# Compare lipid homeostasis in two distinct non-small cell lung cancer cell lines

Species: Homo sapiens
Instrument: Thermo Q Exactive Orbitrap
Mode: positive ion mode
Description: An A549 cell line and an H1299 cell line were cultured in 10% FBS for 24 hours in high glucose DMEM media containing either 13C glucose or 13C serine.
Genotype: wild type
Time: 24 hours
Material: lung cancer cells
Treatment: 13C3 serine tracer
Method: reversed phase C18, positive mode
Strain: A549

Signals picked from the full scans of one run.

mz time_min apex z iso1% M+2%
606.609 14.30 2.8e6 1 42 10
646.601 14.30 2.4e6 1 41 9
624.619 14.30 1.2e6 1 39 -
724.528 14.30 2.3e5 - - -
786.633 14.30 2.2e5 - - -
683.667 14.30 2.2e5 - - -
603.488 14.30 2.0e5 - - -
604.602 14.32 2.3e6 - - -
605.605 14.32 1.5e6 - - -
622.613 14.32 8.5e5 - - -
623.616 14.32 6.1e5 - - -
945.704 14.32 2.8e5 1 76 93
657.543 14.32 2.4e5 - - -
921.654 14.32 2.2e5 - - -
883.697 14.32 2.0e5 - - -
644.594 14.33 1.8e6 1 53 -
555.534 14.33 1.1e6 1 45 -
593.491 14.33 2.6e5 - - -
1204.315 14.33 1.9e5 1 111 -
664.590 14.34 4.2e5 - - -
744.553 14.34 2.3e5 - - -
547.439 14.34 2.3e5 - - -
652.586 14.34 2.0e5 - - -
663.569 14.34 2.0e5 - - -
839.554 14.34 1.9e5 - - -
628.551 14.36 1.2e6 1 57 14
633.506 14.36 5.6e5 1 40 -
849.764 14.36 4.3e5 - - -
669.542 14.36 4.2e5 1 40 -
816.555 14.36 4.1e5 - - -
850.668 14.36 4.0e5 1 59 -
411.346 14.36 1.9e5 - - -
818.664 14.37 1.7e6 1 51 18
828.684 14.37 5.5e5 1 37 -
840.646 14.37 5.0e5 1 42 -
842.658 14.37 2.2e5 - - -
688.591 14.39 4.9e5 1 43 -
262.981 14.39 3.2e5 - - -
687.588 14.39 2.0e5 - - -
721.593 14.39 2.0e5 - - -
648.629 14.40 2.3e6 - - -
649.632 14.40 1.8e6 - - -
709.683 14.40 5.5e5 1 41 -
708.681 14.40 3.2e5 - - -
686.585 14.40 2.6e5 - - -
754.619 14.40 2.1e5 - - -
802.632 14.42 2.6e6 1 54 75
824.614 14.42 8.4e5 1 54 -
707.677 14.42 3.7e5 - - -
876.686 14.42 3.3e5 - - -
814.712 14.42 3.3e5 - - -
846.593 14.43 2.5e5 1 66 100
654.666 14.43 2.2e5 - - -
597.545 14.45 7.0e5 1 38 -
836.695 14.45 6.5e5 - - -
677.485 14.45 3.4e5 - - -
385.234 14.46 1.6e6 - - -
635.500 14.46 1.6e6 1 37 14
701.530 14.46 8.6e5 1 51 -
826.620 14.46 6.1e5 1 50 -
704.633 14.46 2.5e5 - - -
850.766 14.46 2.5e5 - - -
838.538 14.46 2.4e5 - - -
777.576 14.46 2.3e5 1 77 -
243.210 14.46 2.1e5 - - -
711.547 14.47 2.2e6 1 53 16
923.780 14.47 1.1e6 1 65 29
673.591 14.47 6.2e5 1 52 -
928.735 14.47 5.5e5 1 68 -
413.266 14.47 4.1e5 - - -
965.856 14.47 2.5e5 - - -
933.815 14.47 2.5e5 - - -
958.881 14.47 2.4e5 - - -
902.816 14.47 2.2e5 - - -
857.791 14.47 2.1e5 - - -
908.768 14.47 1.9e5 - - -
882.693 14.49 3.0e5 - - -
862.784 14.49 2.9e5 - - -
643.586 14.49 2.6e5 - - -
822.752 14.49 2.0e5 - - -
603.532 14.50 1.4e6 1 43 -
357.318 14.50 6.3e5 1 27 -
920.767 14.50 3.3e5 1 64 56
679.430 14.50 2.2e5 - - -
287.273 14.50 2.1e5 - - -
852.683 14.52 1.8e6 1 61 -
563.539 14.52 1.2e6 1 37 -
810.636 14.52 5.7e5 1 57 -
780.625 14.52 4.5e5 1 57 -
903.813 14.52 3.3e5 - - -
872.609 14.52 3.0e5 - - -
821.743 14.52 2.3e5 - - -
688.636 14.52 1.9e5 - - -
828.647 14.53 2.0e6 1 58 84
874.663 14.53 7.0e5 1 48 -
924.618 14.53 4.4e5 1 48 38
948.665 14.53 3.4e5 1 68 -
779.694 14.53 2.5e5 - - -
476.402 14.53 2.3e5 - - -
325.310 14.53 2.2e5 - - -
